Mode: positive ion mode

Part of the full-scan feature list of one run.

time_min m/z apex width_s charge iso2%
15.07 102.126 1.4e1 7 - -
15.07 470.479 1.0e1 4 - -
15.08 165.994 4.5e1 5 - -
15.08 453.792 3.5e1 7 - -
15.08 554.565 2.9e1 7 - -
15.08 449.261 2.4e1 18 - -
15.08 551.537 2.1e1 5 - -
15.08 542.198 1.5e1 5 - -
15.08 593.572 1.4e1 5 - -
15.08 102.509 1.4e1 4 - -
15.09 568.582 2.7e1 5 - -
15.09 480.446 2.3e1 4 - -
15.09 927.225 1.6e1 4 - -
15.09 586.557 1.3e1 4 - -
15.09 468.279 1.1e1 4 - -
15.09 548.504 2.7e1 6 - -
15.09 658.636 2.4e1 3 - -
15.09 582.593 2.2e1 5 - -
15.09 447.259 2.0e1 5 - -
15.09 605.573 1.7e1 3 - -
15.09 125.974 1.6e1 9 - -
15.10 508.487 3.1e1 7 - -
15.10 110.020 2.6e1 18 - -
15.10 647.627 1.6e1 5 - -
15.10 101.966 1.6e1 5 - -
15.10 215.895 1.3e1 5 - -
15.11 621.606 1.7e1 5 - -
15.11 547.495 1.7e1 4 - -
15.12 580.582 3.1e1 4 - -
15.12 100.964 2.3e1 3 - -
15.12 610.618 2.3e1 3 - -
15.12 753.457 1.4e1 6 - -
15.12 111.123 7.1e0 3 - -
15.13 101.511 3.8e1 6 - -
15.13 485.292 3.3e1 11 - -
15.13 256.920 2.8e1 6 - -
15.13 636.646 2.6e1 6 - -
15.13 286.911 2.3e1 7 - -
15.13 113.518 1.5e1 6 - -
15.13 111.280 1.2e1 7 - -
15.14 314.282 3.2e1 5 - -
15.14 592.580 2.6e1 10 - -
15.14 485.278 2.5e1 4 - -
15.14 532.492 2.1e1 7 - -
15.14 357.272 1.5e1 6 - -
15.14 580.198 1.1e1 4 - -
15.14 188.983 1.1e1 4 - -
15.15 144.985 5.5e1 13 - -
15.15 145.959 5.5e1 14 - -
15.15 574.536 3.0e1 9 - -
15.15 520.481 2.6e1 6 - -
15.15 623.635 2.0e1 5 - -
15.15 521.495 1.8e1 5 - -
15.15 609.594 1.6e1 4 - -
15.15 523.497 1.5e1 14 - -
15.15 716.183 9.5e0 4 - -
15.15 245.884 4.9e1 7 - -
15.15 594.603 3.6e1 9 - -
15.15 582.590 3.4e1 4 - -
15.15 572.509 2.1e1 6 - -
15.15 101.969 1.9e1 5 - -
15.15 565.552 1.8e1 6 - -
15.15 137.968 1.7e1 6 - -
15.15 183.970 1.3e1 4 - -
15.15 651.653 1.0e1 4 - -
15.16 536.514 3.7e1 7 - -
15.16 504.471 1.5e1 3 - -
15.16 445.315 1.1e1 5 - -
15.17 534.495 2.8e1 5 - -
15.17 684.659 9.8e0 4 - -
15.18 101.508 4.6e1 26 - -
15.18 622.629 3.0e1 9 - -
15.18 537.508 2.0e1 4 - -
15.18 182.192 1.9e1 5 - -
15.18 570.475 1.5e1 5 - -
15.18 102.091 1.2e1 5 - -
15.19 606.588 3.3e1 6 - -
15.19 314.271 2.3e1 4 - -
15.19 577.541 2.2e1 4 - -
15.19 241.893 1.9e1 8 - -
15.19 256.905 1.8e1 5 - -
15.19 688.671 1.4e1 4 - -
15.20 223.992 4.8e1 7 - -
15.20 142.991 4.3e1 17 - -
15.20 284.913 4.1e1 10 - -
15.20 470.463 1.5e1 3 - -
15.20 602.546 2.7e1 6 - -
15.20 518.469 2.1e1 11 - -
15.20 207.022 1.3e1 6 - -
15.20 684.149 1.0e1 5 - -
15.21 554.554 3.4e1 7 - -
15.21 578.561 3.2e1 4 - -
15.21 467.287 2.4e1 4 - -
15.21 546.507 2.3e1 5 - -
15.21 649.638 1.7e1 6 - -
15.21 544.468 1.6e1 7 - -
15.21 471.329 1.4e1 3 - -
15.22 510.491 4.9e1 5 - -
15.22 566.555 3.5e1 12 - -
15.22 567.558 2.7e1 5 - -
15.22 551.532 2.5e1 6 - -
15.22 624.650 2.3e1 6 - -
15.22 380.337 1.8e1 3 - -
15.22 137.965 1.2e1 4 - -
15.22 726.696 6.7e0 4 - -
15.23 453.793 3.7e1 4 - -
15.23 117.958 2.6e1 5 - -
15.23 632.607 2.6e1 7 - -
15.23 679.686 1.6e1 3 - -
15.23 113.521 1.5e1 6 - -
15.23 598.503 1.5e1 8 - -
15.23 654.573 1.3e1 3 - -
15.23 136.024 1.1e1 5 - -
15.23 109.522 8.9e0 3 - -
15.24 165.991 4.8e1 7 - -
15.24 117.962 3.0e1 25 - -
15.24 494.470 2.7e1 4 - -
15.24 618.581 2.6e1 3 - -
15.24 591.567 2.2e1 4 - -
15.24 630.599 1.8e1 8 - -
15.24 672.639 1.6e1 10 - -
15.24 102.132 1.4e1 5 - -
15.24 111.280 1.1e1 6 - -
15.25 538.525 3.9e1 5 - -
15.25 536.506 3.9e1 5 - -
15.25 650.664 2.9e1 5 - -
15.25 648.634 2.7e1 6 - -
15.25 658.611 2.4e1 7 - -
15.25 480.456 2.3e1 5 - -
15.25 927.234 2.0e1 9 - -
15.26 541.205 3.7e1 5 - -
15.26 548.514 3.2e1 5 - -
15.26 617.599 1.4e1 5 - -
15.26 657.612 1.3e1 6 - -
15.26 124.968 1.2e1 20 - -
15.26 622.625 3.7e1 3 - -
15.26 568.570 3.2e1 12 - -
15.26 549.517 2.2e1 2 - -
15.27 608.608 3.4e1 9 - -
15.27 604.583 3.0e1 10 - -
15.27 572.518 2.1e1 7 - -
15.27 676.675 1.6e1 3 - -
15.27 668.602 1.6e1 3 - -
15.27 147.961 1.3e1 5 - -
15.27 712.658 1.2e1 7 - -
15.27 224.993 9.0e0 2 - -
15.27 645.611 8.9e0 6 - -
15.28 620.617 3.2e1 4 - -
15.28 526.526 3.0e1 5 - -
15.28 146.985 2.9e1 15 - -
15.28 546.499 2.8e1 5 - -
15.28 537.518 2.7e1 9 - -
15.28 539.534 2.7e1 5 - -
15.28 103.960 2.0e1 5 - -
15.28 637.651 1.6e1 3 - -
15.29 138.979 3.7e1 41 - -
15.29 522.498 3.6e1 5 - -
15.29 114.016 3.3e1 21 - -
15.29 591.251 2.8e1 4 - -
15.29 286.904 1.8e1 4 - -
15.29 497.488 1.8e1 7 - -
15.29 102.127 1.3e1 3 - -
15.29 663.464 1.0e1 4 - -
15.30 165.994 4.2e1 9 - -
15.30 534.503 4.2e1 4 1 -
15.30 525.517 2.1e1 12 - -
15.30 577.554 1.7e1 6 - -
15.30 611.646 1.3e1 5 - -
15.31 338.342 4.2e1 9 - -
15.31 453.779 3.9e1 4 - -
15.31 594.592 3.8e1 5 - -
15.31 646.627 2.2e1 6 - -
15.31 605.572 2.2e1 6 - -
15.31 556.587 1.7e1 5 - -
15.31 617.575 1.3e1 5 - -
15.31 596.611 3.1e1 4 - -
15.31 508.492 3.0e1 5 - -
15.31 632.603 2.9e1 5 - -
15.31 662.660 2.5e1 4 - -
15.31 146.978 2.5e1 3 - -
15.31 511.501 1.6e1 3 - -
15.31 125.973 1.5e1 6 - -
15.31 167.982 1.4e1 5 - -
15.31 598.640 1.2e1 4 - -
15.32 564.545 5.0e1 15 - -
15.32 520.487 2.8e1 6 1 -
15.32 644.607 2.8e1 3 - -
15.32 928.249 1.1e1 6 - -
15.33 101.011 4.7e1 29 - -
15.33 595.588 2.2e1 9 - -
15.33 638.655 2.2e1 7 - -
15.33 527.531 1.8e1 5 - -
15.33 514.523 1.6e1 9 - -
15.33 535.500 1.6e1 3 - -
15.33 704.694 1.3e1 5 - -
15.33 109.517 1.2e1 5 - -
15.33 443.342 1.2e1 6 - -
15.34 284.917 4.4e1 4 - -
15.34 582.591 3.2e1 6 - -
15.34 482.474 2.6e1 4 - -
15.34 182.188 2.0e1 16 - -
15.34 113.965 1.8e1 13 - -
15.34 102.508 1.8e1 6 - -
15.34 571.487 1.2e1 5 - -
15.34 102.095 1.1e1 4 - -
15.34 183.965 9.1e0 4 - -
15.35 593.588 2.5e1 6 - -
15.35 506.475 2.4e1 11 - -
15.35 558.495 1.8e1 6 - -
15.35 495.478 1.6e1 3 - -
15.36 223.988 4.4e1 8 - -
15.36 618.595 3.9e1 5 - -
15.36 622.624 3.8e1 4 - -
15.36 314.272 2.1e1 7 - -
15.36 156.993 1.8e1 5 - -
15.36 178.991 9.3e0 3 - -
15.37 550.528 4.9e1 10 - -
15.37 509.493 1.5e1 11 - -
15.37 124.964 1.3e1 12 - -
15.37 570.615 9.1e0 4 - -
15.37 510.501 3.6e1 4 - -
15.37 508.480 3.4e1 9 - -
15.37 609.614 2.1e1 4 - -
15.37 500.518 1.6e1 4 - -
15.37 113.514 1.0e1 6 - -
15.38 313.273 4.1e1 5 - -
15.38 534.493 2.8e1 4 - -
15.38 660.641 2.8e1 10 - -
15.38 581.587 2.6e1 12 - -
15.38 146.982 2.5e1 3 - -
15.38 546.500 2.4e1 4 - -
15.38 101.964 1.2e1 5 - -
15.39 580.570 4.9e1 5 - -
15.39 165.994 3.9e1 11 - -
15.39 548.512 3.6e1 4 - -
15.39 441.322 2.4e1 6 - -
15.39 570.499 2.2e1 5 - -
15.39 508.250 1.2e1 4 - -
15.39 149.023 1.0e1 4 - -
15.40 592.573 4.7e1 12 - -
15.40 648.635 3.7e1 8 - -
15.40 498.503 2.3e1 4 - -
15.40 614.569 2.0e1 5 - -
15.40 615.562 1.4e1 8 - -
15.40 640.650 1.2e1 5 - -
15.41 562.530 5.2e1 14 - -
15.41 636.641 3.4e1 9 - -
15.41 649.654 1.8e1 6 - -
15.41 928.233 1.6e1 6 - -
15.41 556.566 1.4e1 5 - -
15.41 526.421 1.2e1 9 - -
15.41 105.955 1.2e1 9 - -
15.41 653.664 1.1e1 5 - -
15.42 548.522 3.7e1 7 - -
15.42 453.784 3.4e1 3 - -
15.42 566.553 4.7e1 4 - -
15.42 245.882 4.6e1 18 - -
15.42 590.570 4.3e1 16 - -
15.42 574.537 3.7e1 7 - -
15.42 142.994 3.3e1 7 - -
15.42 512.515 2.7e1 5 - -
15.42 114.017 2.7e1 18 - -
15.42 658.628 2.3e1 2 - -
15.42 103.958 1.8e1 6 - -
15.42 481.439 8.1e0 4 - -
15.43 550.526 4.9e1 4 - -
15.43 284.914 3.6e1 8 - -
15.43 571.477 1.5e1 4 - -
15.43 742.713 9.2e0 5 - -
15.44 510.492 4.7e1 7 - -
15.44 494.469 3.4e1 5 - -
15.44 577.551 3.0e1 6 - -
15.44 537.512 2.7e1 6 - -
15.44 565.565 2.6e1 5 - -
15.44 642.594 2.2e1 4 - -
15.44 385.296 1.3e1 3 - -
15.44 313.912 1.3e1 4 - -
15.44 427.317 1.2e1 4 - -
15.45 566.567 4.6e1 11 - -
15.45 547.503 2.0e1 10 - -
15.45 715.177 1.5e1 5 - -
15.45 675.667 1.2e1 3 - -
15.45 224.993 1.1e1 7 - -
15.46 142.989 3.3e1 4 - -
15.46 182.192 1.9e1 4 - -
15.46 302.909 1.6e1 5 - -
15.46 625.655 1.6e1 3 - -
15.47 146.984 3.3e1 6 - -
15.47 647.628 2.0e1 9 - -
15.47 102.089 1.5e1 5 - -
15.47 110.017 1.4e1 5 - -
15.47 274.896 6.7e0 3 - -
15.47 707.493 6.1e0 5 - -
15.48 594.599 4.8e1 8 - -
15.48 539.537 2.8e1 10 - -
15.48 572.511 2.3e1 6 - -
15.48 518.476 2.0e1 4 - -
15.48 185.989 1.5e1 4 - -
15.48 653.640 1.4e1 3 - -
15.48 576.541 4.2e1 11 - -
15.48 602.558 3.6e1 7 - -
15.48 582.588 3.6e1 7 - -
15.48 664.666 3.3e1 4 - -
15.48 650.647 2.9e1 13 - -
15.48 506.478 2.1e1 5 - -
15.48 731.676 9.0e0 3 - -
15.48 125.977 8.1e0 5 - -
15.48 100.110 6.1e0 4 - -
15.49 553.555 2.7e1 4 - -
15.49 645.606 2.4e1 4 - -
15.49 927.238 1.9e1 7 - -
15.49 256.909 1.7e1 5 - -
15.50 538.530 5.4e1 11 - -
15.50 522.503 4.8e1 5 - -
15.50 588.545 3.7e1 5 - -
15.50 560.510 2.6e1 5 - -
15.50 656.609 1.5e1 7 - -
15.51 670.622 2.2e1 6 - -
15.52 142.996 3.4e1 3 - -
15.52 658.624 3.1e1 7 - -
15.52 533.491 1.8e1 5 - -
15.52 663.465 1.6e1 6 - -
15.52 102.125 1.2e1 8 - -
15.52 856.536 1.0e1 6 - -
15.53 577.557 3.1e1 5 - -
15.53 579.572 2.8e1 6 - -
15.53 581.575 2.6e1 6 - -
15.53 182.187 2.1e1 5 - -
15.53 597.617 1.8e1 9 - -
15.53 445.318 1.3e1 4 - -
15.53 612.533 1.3e1 4 - -
15.53 183.963 1.1e1 6 - -
15.53 538.523 5.8e1 4 - -
15.53 144.986 5.7e1 7 - -
15.53 562.536 4.9e1 7 - -
15.53 602.569 4.1e1 8 - -
15.53 672.635 2.8e1 4 - -
15.53 692.686 2.5e1 5 - -
15.54 552.544 5.4e1 24 - -
15.54 616.576 3.9e1 3 - -
15.54 560.519 3.4e1 14 - -
15.54 567.567 2.9e1 4 - -
15.54 110.017 1.7e1 8 - -
15.55 576.544 4.9e1 6 - -
15.55 607.596 2.7e1 4 - -
15.55 467.286 9.5e0 3 - -
15.56 564.541 5.2e1 4 - -
15.56 550.536 5.1e1 7 - -
15.56 604.577 4.7e1 17 - -
15.56 548.513 4.5e1 9 1 -
15.56 603.569 3.2e1 4 - -
15.56 637.637 2.3e1 5 - -
15.56 640.611 2.2e1 5 - -
15.56 494.821 1.9e1 5 - -
15.56 147.949 1.9e1 4 - -
15.56 682.632 1.8e1 4 - -
15.56 112.085 1.7e1 3 - -
15.56 241.886 1.3e1 8 - -
15.57 594.589 4.7e1 10 - -
15.57 524.516 4.7e1 8 - -
15.57 223.992 4.5e1 11 - -
15.57 600.539 2.5e1 7 - -
15.57 637.652 2.2e1 6 - -
15.57 535.493 2.1e1 8 - -
15.57 518.447 1.5e1 3 - -
15.57 424.349 9.1e0 4 - -
15.58 562.527 3.9e1 4 - -
15.58 650.642 3.6e1 4 - -
15.58 537.514 3.0e1 4 - -
15.58 546.498 2.9e1 4 - -
15.58 558.503 1.9e1 8 - -
15.58 746.577 8.1e0 6 - -
15.59 566.555 5.4e1 7 - -
15.59 534.499 4.3e1 11 - -
15.59 165.991 3.3e1 5 - -
15.59 453.787 3.2e1 6 - -
15.59 445.310 1.7e1 3 - -
15.59 510.496 5.2e1 6 - -
15.59 608.600 4.4e1 9 - -
15.59 602.555 4.1e1 3 - -
15.59 563.534 2.4e1 19 - -
15.59 661.642 2.2e1 12 - -
15.60 582.588 4.3e1 5 - -
15.60 508.482 3.5e1 14 - -
15.60 142.991 3.5e1 6 - -
15.60 646.625 3.2e1 14 - -
15.60 644.604 3.1e1 10 - -
15.60 544.488 1.8e1 5 - -
15.61 618.596 4.0e1 10 - -
15.61 715.207 1.9e1 5 - -
15.62 588.556 3.8e1 7 - -
15.62 565.549 3.7e1 13 - -
15.62 650.661 3.3e1 3 - -
15.62 674.656 2.7e1 5 - -
15.62 665.650 2.2e1 6 - -
15.62 492.459 1.6e1 5 - -
15.63 536.521 4.9e1 9 - -
15.63 522.499 4.1e1 8 - -
15.63 704.712 2.3e1 6 - -
15.63 167.985 1.4e1 7 - -
